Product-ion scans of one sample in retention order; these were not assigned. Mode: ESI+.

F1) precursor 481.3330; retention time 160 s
205.0410 85
241.0977 91
251.0801 87
263.0224 85
271.0452 85
305.0262 87
315.3730 98
318.8746 87
384.3800 98
434.2520 100

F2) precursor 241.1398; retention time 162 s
133.1026 12
162.9733 100
163.9691 12
170.0477 13
172.0418 13
180.9831 49
197.0695 15
216.0571 14
221.1208 12
239.1279 22

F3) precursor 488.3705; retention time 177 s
189.1218 7
201.1300 7
249.1035 9
255.1184 100
256.1208 17
265.0499 6
271.0943 6
292.1491 9
370.1553 7
383.0778 7

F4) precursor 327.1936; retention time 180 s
117.0679 64
137.0623 69
161.1008 73
195.1407 62
214.0518 64
237.1723 67
249.1067 78
289.1832 100
291.1860 79
325.1985 96

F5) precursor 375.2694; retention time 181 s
99.0825 30
122.0410 25
144.8612 30
173.0129 28
185.0628 25
207.1120 25
207.1406 25
226.0782 25
231.1061 26
373.2021 100

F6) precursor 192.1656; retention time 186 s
105.0657 35
119.0471 100
131.0838 37
152.0383 27
154.9973 26
164.1269 29
165.0205 32
173.1297 32
178.9682 27
190.0820 36

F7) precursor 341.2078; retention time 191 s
207.0966 61
208.0984 30
221.1104 46
223.0970 22
227.0861 26
237.1108 40
240.2280 20
249.1814 20
305.1692 59
339.1765 100

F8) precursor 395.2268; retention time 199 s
118.0722 49
137.0945 39
175.1070 34
185.1294 55
207.0970 100
247.0589 39
263.1635 36
267.1189 42
315.0645 41
393.2146 75

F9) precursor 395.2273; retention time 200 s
194.0934 25
195.1008 25
207.0982 100
208.1051 36
301.1377 23
319.1557 34
320.1576 27
349.1575 21
379.1873 23
393.2218 33

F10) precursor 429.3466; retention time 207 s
114.0650 65
129.0713 69
139.0049 100
149.0926 53
165.0508 53
169.0971 54
182.1098 55
229.0740 66
230.0782 53
255.1764 57

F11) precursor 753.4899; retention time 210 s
191.0665 16
231.0954 15
343.1490 18
344.1521 8
387.1472 8
389.1930 100
390.1960 20
391.2032 11
409.2062 13
411.1635 9

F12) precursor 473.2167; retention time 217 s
149.0218 100
150.0262 42
193.0495 53
219.0624 53
260.0737 44
329.0936 34
393.2085 50
403.0953 86
404.0981 43
429.1186 59

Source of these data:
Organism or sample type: Cyanobacteria
Instrument: maXis
Preparation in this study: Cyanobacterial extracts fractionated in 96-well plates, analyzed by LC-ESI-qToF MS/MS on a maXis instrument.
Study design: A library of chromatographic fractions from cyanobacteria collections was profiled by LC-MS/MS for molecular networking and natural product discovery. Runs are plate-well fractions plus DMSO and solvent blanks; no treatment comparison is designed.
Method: LC-ESI-qToF MS/MS, maXis
Project: Cyanobacteria
